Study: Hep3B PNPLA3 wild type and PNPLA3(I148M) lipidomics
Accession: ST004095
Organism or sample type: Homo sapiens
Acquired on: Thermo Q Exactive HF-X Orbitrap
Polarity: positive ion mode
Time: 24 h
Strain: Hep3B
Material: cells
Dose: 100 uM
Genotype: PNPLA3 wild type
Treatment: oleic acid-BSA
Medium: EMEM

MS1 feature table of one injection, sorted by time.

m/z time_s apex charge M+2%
783.6364 785 7.8e5 - -
1598.2084 785 7.1e5 - -
730.5374 785 6.4e5 - -
302.7948 785 5.5e5 - -
832.5830 786 2.3e6 1 -
339.2894 786 1.8e6 - -
550.6286 786 1.6e6 - -
787.6723 786 1.2e6 - -
850.6290 786 6.2e5 - -
733.6212 787 7.8e6 1 -
658.5405 787 3.7e6 1 -
867.5942 787 1.5e6 - -
689.5127 787 1.4e6 - -
706.5383 788 2.3e6 - -
799.5447 788 1.9e6 1 -
778.5667 788 1.3e6 - -
732.6116 788 8.5e5 - -
1475.1067 788 8.0e5 - -
1449.0861 788 5.8e5 1 -
804.6219 789 1.4e6 - -
705.4848 789 1.1e6 - -
811.6501 789 5.7e5 - -
816.5762 790 5.3e6 1 -
858.5976 790 1.1e6 - -
1535.1005 790 8.0e5 - -
538.5387 790 5.9e5 - -
1552.1283 790 9.7e5 - -
786.1845 790 6.7e5 - -
786.4421 791 7.6e5 - -
760.7133 791 5.7e5 - -
1504.1305 792 2.9e6 - -
566.5506 792 1.7e6 1 -
1506.1380 792 1.3e6 - -
1335.8519 792 1.1e6 1 -
1476.1064 792 8.9e5 - -
1542.1439 792 8.1e5 - -
1352.8772 792 7.6e5 - -
1488.0999 793 2.0e6 1 53
753.5505 793 1.3e6 - -
282.2791 793 1.3e6 - -
752.5597 793 1.0e6 - -
1534.0962 793 9.3e5 - -
571.4609 793 7.7e5 - -
782.5054 793 5.9e5 - -
341.3051 793 5.8e5 - -
1519.1513 793 5.8e5 - -
551.5031 793 5.6e5 - -
766.5356 794 5.2e6 1 -
754.6165 794 1.6e6 - -
825.5597 794 1.4e6 - -
1483.9070 794 9.9e5 - -
1553.1348 794 9.1e5 - -
1526.1185 794 6.6e5 1 -
785.0854 795 5.5e5 - -
809.6498 796 2.8e6 1 -
540.4470 796 1.3e6 - -
1148.7666 796 1.1e6 1 -
796.0765 796 7.5e5 - -
805.6250 796 7.0e5 - -
824.5564 797 2.8e6 - -
779.5638 797 1.8e6 - -
840.5749 797 1.2e6 1 -
809.0830 797 8.1e5 - -
761.5081 797 7.7e5 - -
732.5880 797 7.3e5 - -
787.0141 797 7.2e5 - -
842.5876 797 5.9e5 - -
834.5980 797 4.0e6 - -
826.5594 797 8.7e5 - -
802.5761 797 7.6e5 1 -
934.6391 797 6.9e5 - -
798.0930 797 6.1e5 - -
767.7703 797 6.1e5 - -
745.6566 798 1.8e6 - -
660.5563 798 8.5e5 - -
918.5409 798 6.4e5 - -
713.6557 798 6.1e5 - -
792.6063 798 5.7e5 - -
631.5657 799 6.5e6 1 13
908.6219 799 6.4e6 1 15
891.5958 799 2.1e6 1 28
830.6381 799 1.8e6 1 -
850.5598 799 7.6e5 - -
818.6059 800 3.9e6 - -
913.5777 800 9.1e5 - -
944.5573 800 8.9e5 - -
756.5532 801 6.9e6 1 -
798.5411 801 2.2e6 - -
1279.8245 801 2.1e6 1 37
658.5097 801 1.5e6 - -
759.6367 801 1.5e6 - -
1027.9124 801 1.1e6 1 28
214.4548 801 8.7e5 - -
526.4311 802 2.0e6 - -
771.6356 802 1.2e6 - -
876.5696 802 9.0e5 - -
835.6021 804 2.1e6 - -
1106.7551 804 2.0e6 1 27
829.6788 804 9.9e5 1 -
805.5777 804 5.8e5 - -
819.6086 804 2.1e6 - -
1103.9400 804 1.8e6 1 29
1323.0420 804 8.2e5 1 -
563.4645 805 5.0e6 1 -
579.4384 805 1.6e6 1 -
1349.0591 805 1.3e6 1 43
799.6005 805 8.1e5 - -
1309.8365 805 8.0e5 1 -
704.5782 805 6.0e5 - -
1129.9560 806 4.1e6 1 32
558.5094 806 1.5e6 1 -
1375.0740 806 8.0e5 1 -
745.6218 807 6.7e6 1 14
806.5685 807 2.6e6 1 -
523.4722 807 8.7e5 1 -
285.2423 808 3.8e6 1 -
658.5956 808 7.8e5 - -
848.6182 808 5.9e5 - -
1155.9712 809 7.4e6 1 33
605.4542 809 6.3e6 1 10
549.4876 809 4.5e6 1 7
986.7136 809 9.5e5 1 -
214.4502 809 9.3e5 - -
1171.9466 809 9.2e5 1 -
1151.0149 809 7.4e5 1 -
707.5409 810 1.1e6 - -
688.5504 811 1.4e6 1 -
1205.9871 811 1.0e6 1 -
1097.7675 811 8.8e5 1 -
1102.7216 811 6.3e5 1 -
634.5402 812 7.4e6 1 12
639.4957 812 6.6e6 1 10
820.5837 812 5.5e6 1 -
1080.7400 812 3.9e6 1 23
723.5106 812 6.7e5 - -
618.5174 812 5.4e5 - -
655.4695 813 2.4e6 1 -
566.5503 813 6.2e5 - -
934.6368 813 5.7e5 - -
1232.0021 813 2.2e6 1 38
781.5546 813 9.1e5 - -
818.5678 813 6.2e5 - -
524.5401 814 2.2e6 1 -
361.2735 814 1.7e6 1 -
287.2367 814 7.5e5 - -
625.5195 814 7.1e5 1 -
1518.1470 814 6.8e5 - -
1308.0357 814 6.6e5 1 -
643.5292 815 4.9e6 1 12
797.6538 815 3.3e6 1 -
1258.0183 815 2.4e6 1 45
617.5496 815 1.0e6 1 -
653.5499 815 7.8e5 1 -
740.5564 815 6.9e5 - -
788.5418 815 5.6e5 - -
702.5423 816 5.1e6 1 -
796.6193 816 1.2e6 - -
1564.1312 816 7.3e5 1 82
629.5502 817 6.3e6 1 13
792.5508 817 5.5e6 1 -
591.5343 817 2.2e6 1 -
1540.1320 817 2.0e6 1 40
754.5354 817 1.7e6 1 -
860.6139 817 1.4e6 1 -
780.5515 817 1.3e6 - -
1544.1607 817 1.2e6 1 -
1556.1624 817 1.1e6 1 37
1502.1164 817 1.1e6 1 58
1149.7959 817 9.7e5 1 -
841.6415 817 9.3e5 - -
1530.1464 817 9.0e5 1 63
774.6674 817 8.9e5 - -
1363.0745 817 8.5e5 1 -
778.6112 817 7.1e5 - -
1528.1312 817 6.7e5 1 -
768.3349 817 6.5e5 - -
1154.7534 817 6.5e5 1 -
822.6352 817 6.1e5 - -
1132.7719 818 3.9e6 1 30
774.6835 818 1.0e6 - -
1401.0900 818 7.2e5 1 -
780.9437 818 6.8e5 - -
764.3511 818 6.3e5 - -
1483.9339 818 6.0e5 - -
1389.0902 818 5.9e5 1 -
1156.9752 819 2.2e6 - -
313.2734 820 4.2e6 1 -
770.6027 820 2.7e6 - -
387.2892 820 1.1e6 - -
659.5137 820 6.1e5 - -
1181.9867 821 6.0e6 1 33
728.5592 821 2.8e6 1 12
707.5004 821 2.8e6 1 17
669.5455 821 2.5e6 1 -
1177.0317 821 8.7e5 1 -
850.6316 821 7.3e5 - -
804.5740 821 6.9e5 - -
815.6255 821 1.6e6 - -
644.4939 821 1.1e6 - -
1284.0359 821 9.1e5 1 -
